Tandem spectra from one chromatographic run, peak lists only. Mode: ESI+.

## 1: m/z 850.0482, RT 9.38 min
115.040[6]
133.000[5]
153.987[5]
184.074[8]
197.048[8]
210.920[8]
215.019[6]
221.147[8]
227.929[11]
229.922[5]
245.903[6]
245.939[8]
252.975[7]
283.048[6]
300.957[6]
302.801[6]
317.935[11]
322.980[8]
338.817[5]
359.955[6]
360.943[5]
371.966[5]
392.442[5]
409.938[5]
461.708[6]
505.878[5]
558.626[9]
564.973[5]
566.823[5]
613.298[8]
675.981[8]
726.661[6]
807.923[5]
807.996[100]
809.008[17]
850.040[10]

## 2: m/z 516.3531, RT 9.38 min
87.046[20]
89.055[19]
118.090[14]
122.073[17]
126.031[16]
135.131[18]
165.093[18]
177.113[27]
195.025[16]
203.091[27]
233.192[24]
245.932[15]
249.034[14]
277.137[15]
277.225[14]
283.119[13]
300.805[21]
301.174[15]
316.374[22]
331.260[13]
339.864[14]
351.393[18]
354.049[16]
359.203[26]
360.206[34]
425.745[18]
465.126[14]
473.510[14]
478.976[15]
499.345[15]
509.543[15]
513.514[19]
514.093[15]
514.253[16]
514.482[14]
516.354[100]

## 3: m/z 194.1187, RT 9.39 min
83.023[13]
107.962[12]
109.956[14]
122.073[13]
133.927[12]
134.104[14]
135.044[23]
149.154[21]
152.932[9]
155.000[14]
165.026[13]
169.959[39]
170.969[13]
171.030[5]
177.125[12]
194.122[100]

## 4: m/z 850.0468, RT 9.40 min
161.977[5]
175.984[5]
184.070[12]
219.137[5]
228.912[8]
235.980[5]
236.959[5]
244.928[5]
245.937[9]
249.098[6]
287.961[6]
288.931[8]
297.938[5]
304.925[5]
324.736[5]
330.992[6]
342.936[5]
355.882[6]
358.778[5]
360.289[7]
362.932[5]
389.940[6]
409.186[6]
467.193[5]
481.773[6]
553.746[6]
563.954[6]
575.899[5]
653.453[5]
675.929[5]
675.987[6]
695.990[6]
703.248[6]
807.997[100]
809.005[10]
850.054[29]

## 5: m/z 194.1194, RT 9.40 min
83.023[9]
98.984[10]
99.047[11]
107.962[12]
109.070[16]
116.012[15]
119.989[6]
126.091[10]
127.936[11]
128.127[13]
135.048[32]
151.960[10]
151.973[14]
152.045[9]
153.087[13]
153.946[15]
154.935[8]
154.986[11]
164.988[7]
170.951[12]
176.118[12]
181.903[15]
188.928[7]
189.955[4]
190.942[11]
194.119[100]

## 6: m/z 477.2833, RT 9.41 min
123.044[1]
124.086[1]
133.089[1]
139.077[1]
141.100[1]
154.984[1]
158.945[1]
159.040[1]
208.036[1]
213.074[1]
213.118[1]
216.975[1]
223.068[1]
237.046[1]
238.940[1]
239.106[1]
243.085[1]
271.086[1]
273.176[1]
286.761[1]
307.122[1]
338.966[1]
350.019[1]
351.145[1]
384.257[1]
388.869[1]
394.787[1]
395.900[1]
402.959[2]
407.124[1]
425.188[1]
435.185[2]
451.796[1]
458.260[1]
475.211[1]
477.281[100]

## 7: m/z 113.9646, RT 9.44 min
82.931[15]
82.996[16]
83.064[13]
87.994[13]
90.949[38]
91.002[65]
92.001[33]
93.008[19]
100.007[21]
102.016[13]
103.010[26]
108.958[14]
109.015[18]
111.013[8]
113.964[100]

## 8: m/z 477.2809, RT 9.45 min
108.957[6]
131.068[4]
135.003[6]
150.972[4]
183.064[7]
190.926[5]
193.853[5]
195.000[5]
197.014[6]
207.033[5]
209.015[8]
209.999[6]
220.914[5]
221.119[4]
239.073[3]
244.043[6]
255.004[5]
280.040[4]
306.812[6]
318.119[5]
331.263[4]
333.133[3]
334.089[3]
340.979[5]
346.911[5]
357.801[4]
363.179[5]
370.808[6]
371.212[5]
405.241[3]
420.885[4]
422.286[3]
435.314[3]
457.339[4]
475.218[3]
477.287[100]

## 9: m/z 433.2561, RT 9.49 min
83.020[7]
83.091[9]
111.119[7]
143.109[9]
161.099[7]
165.916[6]
172.062[6]
179.001[7]
193.057[8]
197.023[6]
201.161[5]
225.014[9]
246.990[6]
259.027[6]
259.129[7]
265.027[8]
276.173[6]
280.171[6]
288.261[6]
309.075[7]
329.166[8]
336.228[6]
343.890[6]
344.153[7]
367.256[6]
368.867[6]
373.236[6]
381.176[6]
390.010[8]
391.885[6]
398.796[8]
408.304[7]
410.263[8]
414.904[6]
431.279[6]
433.254[100]

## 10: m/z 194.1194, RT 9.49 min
83.022[9]
84.959[16]
107.931[12]
107.958[7]
108.963[7]
118.988[9]
135.057[9]
138.065[13]
141.994[7]
148.990[10]
150.937[6]
151.086[11]
152.952[11]
158.058[9]
164.981[8]
167.026[8]
169.960[11]
172.981[9]
185.127[3]
194.121[100]

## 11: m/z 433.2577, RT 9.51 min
82.945[12]
120.977[11]
131.005[11]
141.024[9]
153.025[9]
154.991[18]
156.999[12]
165.052[12]
166.950[8]
171.051[8]
178.888[12]
196.978[10]
199.020[16]
246.957[10]
258.036[11]
274.935[10]
293.077[9]
315.798[9]
349.038[12]
349.222[8]
366.110[15]
368.990[8]
377.850[12]
389.097[9]
389.828[9]
393.299[26]
394.310[12]
398.345[10]
404.259[8]
409.170[8]
409.302[12]
413.281[12]
417.173[12]
431.192[11]
431.232[24]
433.256[100]

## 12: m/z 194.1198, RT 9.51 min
98.991[12]
107.049[10]
107.960[43]
108.911[10]
109.957[14]
126.983[13]
130.025[24]
135.046[52]
138.066[14]
151.076[10]
151.950[19]
153.951[12]
154.966[5]
166.978[12]
169.960[22]
171.990[11]
172.979[10]
176.035[10]
177.018[10]
194.120[100]

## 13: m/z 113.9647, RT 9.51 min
80.994[27]
81.998[17]
83.059[19]
86.943[15]
86.996[17]
89.001[12]
90.949[36]
91.002[19]
91.999[32]
92.069[25]
99.007[19]
100.949[26]
101.003[32]
103.953[17]
111.019[19]
113.964[100]

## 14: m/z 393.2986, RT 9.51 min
80.946[4]
130.978[7]
138.014[7]
148.082[8]
149.015[5]
152.893[5]
155.181[7]
189.050[8]
195.100[7]
198.994[6]
206.966[4]
216.044[5]
224.938[9]
259.032[5]
283.052[5]
307.114[7]
316.895[5]
317.969[6]
322.912[7]
336.188[6]
344.896[6]
353.088[7]
353.287[8]
359.785[14]
360.736[9]
360.777[11]
363.174[9]
375.038[4]
391.241[5]
393.296[100]

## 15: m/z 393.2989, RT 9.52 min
80.953[4]
104.071[5]
141.023[5]
146.979[5]
149.029[5]
185.077[5]
188.959[5]
196.170[4]
202.907[5]
208.962[6]
215.057[5]
215.179[4]
217.042[4]
221.152[5]
224.038[5]
224.948[4]
225.131[6]
232.133[6]
237.117[4]
257.071[4]
262.799[5]
274.885[4]
315.906[5]
322.761[7]
336.868[4]
343.172[4]
347.052[4]
349.912[4]
353.295[6]
360.285[7]
368.915[4]
370.268[4]
372.864[6]
391.193[6]
391.236[6]
393.297[100]

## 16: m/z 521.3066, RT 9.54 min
80.944[7]
123.083[6]
129.038[7]
135.045[8]
167.984[6]
184.075[6]
185.123[6]
195.010[5]
197.098[5]
205.084[6]
210.083[8]
225.857[5]
241.108[5]
262.140[5]
287.077[6]
338.201[5]
348.875[8]
367.200[5]
375.282[5]
386.465[5]
387.260[6]
389.867[5]
417.073[7]
426.499[9]
430.983[5]
438.889[5]
444.299[10]
451.485[6]
485.846[5]
502.792[8]
505.482[8]
506.134[5]
508.010[10]
509.909[7]
519.692[6]
521.306[100]

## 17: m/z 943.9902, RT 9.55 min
97.074[14]
141.114[17]
184.073[9]
239.060[15]
248.878[15]
254.967[11]
315.117[13]
408.305[13]
457.071[20]
478.157[22]
483.844[9]
485.825[12]
505.118[11]
521.055[17]
536.544[9]
538.848[15]
555.087[13]
565.630[14]
572.106[15]
580.888[11]
585.077[9]
603.633[9]
612.081[17]
622.600[10]
640.716[15]
648.075[12]
697.726[13]
760.050[12]
771.674[11]
784.911[10]
824.839[23]
854.662[12]
884.126[13]
888.715[12]
940.448[11]
943.998[100]

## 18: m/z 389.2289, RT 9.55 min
102.061[10]
105.060[9]
109.040[16]
115.052[19]
123.010[8]
129.056[12]
136.068[14]
149.106[12]
151.051[12]
167.057[11]
180.887[15]
207.032[8]
210.157[13]
224.131[12]
224.936[12]
225.046[8]
242.154[12]
248.825[10]
256.887[9]
265.136[11]
276.988[8]
277.921[11]
290.974[9]
293.086[11]
299.044[11]
311.075[11]
313.970[12]
320.828[15]
322.872[11]
330.244[11]
351.181[16]
371.310[8]
372.815[8]
387.195[19]
387.239[8]
389.232[100]

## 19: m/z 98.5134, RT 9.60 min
78.965[17]
82.996[25]
86.004[12]
87.006[100]
88.004[36]
90.950[26]
96.009[45]
97.013[16]

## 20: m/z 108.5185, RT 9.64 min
78.000[32]
80.934[8]
86.010[22]
87.006[100]
88.004[11]
95.014[24]
96.012[78]
97.011[8]
98.016[24]
99.017[13]
105.016[15]

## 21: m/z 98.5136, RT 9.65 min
78.000[18]
79.020[23]
86.944[19]
87.006[78]
93.006[15]
96.012[16]
97.011[100]

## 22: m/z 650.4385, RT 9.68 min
80.948[9]
123.042[10]
135.002[16]
139.007[24]
163.116[10]
183.065[12]
184.073[100]
185.077[14]
199.010[10]
203.052[10]
203.890[10]
209.949[10]
224.844[9]
243.881[9]
250.809[11]
268.837[11]
271.027[14]
271.118[9]
278.221[11]
301.991[11]
325.943[13]
329.226[11]
372.668[9]
376.755[9]
383.198[14]
385.115[10]
386.668[8]
398.963[9]
423.131[11]
449.254[12]
502.821[12]
508.961[10]
586.912[15]
611.863[11]
648.421[24]
650.437[66]

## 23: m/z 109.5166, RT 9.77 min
78.000[8]
79.000[5]
82.996[5]
83.998[4]
86.008[4]
87.006[100]
88.006[18]
91.127[6]
96.011[54]
97.011[11]
98.001[4]
98.016[10]
99.020[5]
105.016[2]

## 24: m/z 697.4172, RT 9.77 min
116.073[11]
133.087[21]
149.911[10]
155.072[10]
185.090[8]
211.100[9]
224.970[11]
248.084[9]
293.174[8]
302.923[10]
331.304[9]
338.888[12]
343.215[12]
349.062[10]
352.184[14]
359.229[8]
360.327[10]
393.172[9]
393.294[11]
399.115[13]
442.201[11]
460.032[13]
464.996[12]
469.266[9]
478.741[9]
484.110[9]
501.099[11]
503.538[11]
557.300[9]
608.005[12]
642.799[15]
643.017[8]
651.144[11]
657.246[10]
673.341[8]
697.421[100]

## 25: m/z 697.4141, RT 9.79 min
99.983[8]
163.004[10]
167.002[10]
174.136[10]
177.123[18]
195.066[10]
216.973[7]
217.111[10]
248.115[14]
265.142[9]
266.175[10]
293.132[6]
293.167[7]
338.853[6]
357.966[9]
371.069[8]
391.836[8]
400.859[8]
409.740[19]
411.063[7]
415.911[12]
442.521[11]
444.187[9]
465.158[11]
479.939[10]
482.875[10]
495.967[12]
500.724[6]
508.089[7]
528.026[7]
543.240[8]
587.654[7]
653.984[6]
658.993[10]
692.850[8]
697.420[100]

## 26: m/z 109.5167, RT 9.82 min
78.001[9]
79.001[2]
81.939[3]
82.998[7]
86.007[2]
87.005[100]
88.005[8]
88.116[1]
90.904[2]
90.948[3]
93.002[2]
95.013[7]
96.011[76]
97.012[6]
98.016[13]
99.014[10]
99.958[2]
105.018[10]
106.013[4]

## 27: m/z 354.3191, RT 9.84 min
75.027[13]
80.953[8]
85.104[6]
89.057[6]
94.018[10]
97.049[16]
101.042[6]
113.080[15]
117.075[10]
120.046[9]
123.118[8]
131.089[20]
137.056[7]
147.091[8]
166.980[6]
170.061[7]
179.017[6]
181.087[8]
191.178[7]
201.866[7]
201.984[6]
206.932[6]
207.038[8]
216.271[7]
230.141[12]
239.077[6]
270.224[8]
275.243[9]
295.277[17]
311.286[7]
313.293[33]
331.309[100]
332.310[16]
333.306[9]
349.316[12]
354.319[26]

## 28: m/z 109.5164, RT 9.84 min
77.999[9]
78.998[5]
82.999[3]
86.008[13]
87.005[100]
88.006[4]
90.009[4]
90.901[2]
96.011[44]
96.076[3]
97.012[17]
98.014[4]
99.014[9]
99.948[9]
99.998[1]
100.076[1]
105.000[3]
105.016[7]
106.018[2]

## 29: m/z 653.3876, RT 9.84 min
82.944[12]
167.055[11]
169.087[12]
181.082[10]
182.971[14]
184.080[11]
193.015[11]
208.885[9]
232.847[18]
249.092[10]
261.804[9]
267.128[12]
269.061[12]
286.818[9]
297.122[13]
298.209[12]
306.965[8]
321.123[10]
335.170[9]
366.937[11]
393.303[11]
420.097[11]
426.734[9]
448.038[13]
473.168[10]
487.133[12]
495.370[12]
504.330[12]
557.154[13]
572.666[12]
591.830[12]
593.057[14]
616.190[11]
630.602[11]
650.384[20]
653.388[100]

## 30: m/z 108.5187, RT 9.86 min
78.001[94]
86.009[15]
87.005[100]
88.005[14]
95.014[14]
96.012[39]
97.954[14]
98.015[44]
99.015[20]

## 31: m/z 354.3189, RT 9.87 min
75.028[22]
76.025[8]
77.008[11]
85.045[7]
93.039[8]
97.107[7]
107.089[9]
112.993[8]
113.077[16]
115.057[9]
125.132[8]
130.998[8]
131.094[14]
163.117[7]
179.053[7]
181.028[7]
185.115[9]
187.004[8]
213.207[8]
221.136[12]
225.854[7]
286.108[7]
291.948[11]
294.140[8]
295.121[9]
295.270[8]
313.297[25]
319.269[9]
330.095[7]
331.302[100]
331.882[9]
332.304[40]
342.100[8]
347.161[7]
349.308[11]
354.323[57]

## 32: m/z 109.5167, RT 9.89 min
77.003[12]
78.000[21]
82.935[4]
82.998[11]
83.078[3]
86.007[15]
87.005[100]
88.004[11]
89.009[5]
95.013[5]
96.010[77]
97.010[11]
98.000[4]
98.017[3]
99.013[11]
99.956[4]
105.015[6]
106.017[5]
107.019[3]

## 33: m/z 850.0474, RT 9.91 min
155.115[5]
194.115[6]
197.089[7]
216.862[5]
228.913[5]
236.958[5]
246.920[7]
266.956[6]
271.934[6]
297.995[5]
302.971[5]
318.127[7]
354.121[8]
354.712[7]
369.000[5]
414.792[6]
431.934[8]
439.234[5]
440.981[5]
441.116[6]
462.009[7]
479.213[5]
520.955[5]
606.115[5]
623.146[6]
656.594[7]
675.984[8]
684.169[6]
696.252[10]
739.018[6]
807.997[100]
808.823[6]
808.996[12]
809.041[15]
835.806[5]
850.045[12]

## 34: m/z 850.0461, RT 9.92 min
127.036[5]
165.054[5]
173.992[6]
184.077[7]
195.098[6]
206.969[6]
212.917[6]
225.075[5]
227.925[19]
236.956[6]
245.937[5]
292.949[5]
297.168[5]
299.189[6]
311.144[5]
317.932[6]
355.730[7]
359.938[6]
391.932[6]
450.824[5]
451.959[6]
452.927[5]
456.337[6]
478.242[5]
479.198[8]
502.011[5]
523.958[8]
789.026[5]
801.550[6]
803.019[6]
808.000[100]
809.008[21]
810.002[7]
812.347[5]
827.951[6]
850.055[14]

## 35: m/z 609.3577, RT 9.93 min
97.064[10]
109.104[12]
111.078[8]
116.074[11]
143.054[16]
160.964[8]
176.977[9]
184.080[9]
204.110[10]
205.931[10]
225.058[13]
231.033[7]
237.109[10]
239.125[8]
251.200[9]
253.072[7]
272.121[8]
286.877[9]
297.102[12]
307.233[10]
321.132[10]
325.123[12]
331.178[12]
343.858[7]
392.867[7]
414.159[10]
436.957[8]
439.722[7]
440.932[8]
445.081[7]
477.236[9]
494.946[7]
522.453[7]
534.313[12]
548.933[8]
609.365[100]

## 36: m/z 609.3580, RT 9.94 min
119.028[14]
129.055[18]
149.016[13]
164.981[16]
182.902[13]
188.981[12]
193.088[18]
196.868[16]
209.059[13]
253.108[12]
284.203[14]
287.113[12]
295.232[12]
306.739[16]
309.067[12]
311.078[12]
312.147[11]
315.173[17]
330.936[11]
333.212[17]
333.282[21]
339.285[14]
341.005[14]
371.103[15]
378.972[13]
381.296[17]
414.236[12]
424.774[13]
478.826[14]
511.589[17]
538.263[11]
538.748[17]
566.111[23]
607.324[15]
607.409[11]
609.355[100]

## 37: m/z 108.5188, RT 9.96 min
78.001[46]
86.007[21]
87.005[100]
90.938[7]
95.010[11]
98.014[11]
99.955[7]
105.016[4]

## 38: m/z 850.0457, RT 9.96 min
111.040[4]
123.041[4]
149.129[4]
154.998[6]
163.017[6]
164.955[3]
173.993[5]
175.986[4]
179.040[4]
204.928[4]
209.077[4]
228.915[4]
233.909[5]
234.961[4]
247.931[5]
248.924[7]
261.961[4]
264.932[4]
272.936[4]
331.144[4]
339.942[3]
397.167[3]
428.118[6]
446.036[4]
451.964[5]
476.778[6]
534.104[4]
563.968[6]
571.353[4]
695.966[5]
740.603[4]
782.382[5]
807.995[100]
809.002[22]
809.670[4]
850.050[10]

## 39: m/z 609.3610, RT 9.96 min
123.045[9]
124.989[10]
133.032[10]
155.068[12]
181.080[12]
189.048[9]
195.059[14]
201.005[9]
248.834[10]
251.014[14]
267.160[10]
273.132[11]
297.131[10]
300.945[14]
307.223[14]
323.220[8]
325.094[10]
325.174[12]
327.138[8]
333.282[12]
335.953[8]
374.848[10]
418.994[16]
419.173[12]
441.687[13]
442.181[7]
453.273[12]
490.902[19]
498.767[9]
506.373[17]
509.008[11]
524.977[15]
561.697[10]
568.830[8]
597.033[12]
609.366[100]

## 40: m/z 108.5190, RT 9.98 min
76.006[8]
78.001[30]
83.000[7]
86.010[6]
87.005[100]
88.006[10]
93.024[13]
96.011[39]
97.014[8]
98.015[29]
98.952[4]
99.006[8]
99.918[7]
105.015[24]
106.952[3]

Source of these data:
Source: Mus musculus
MS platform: maXis 4G
Preparation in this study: Plasma extracted with 100% methanol, lyophilized, resuspended in 50:50 methanol:water; undiluted and 10x dilution injected; LC-MS/MS on maXis 4G qTOF.
Sample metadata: dose: 10x dilution; extract: methanol; material: peripheral blood plasma; setting: specific-pathogen-free
Title: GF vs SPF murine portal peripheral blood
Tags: blood, mouse, bile acids, portal, peripheral, SPF
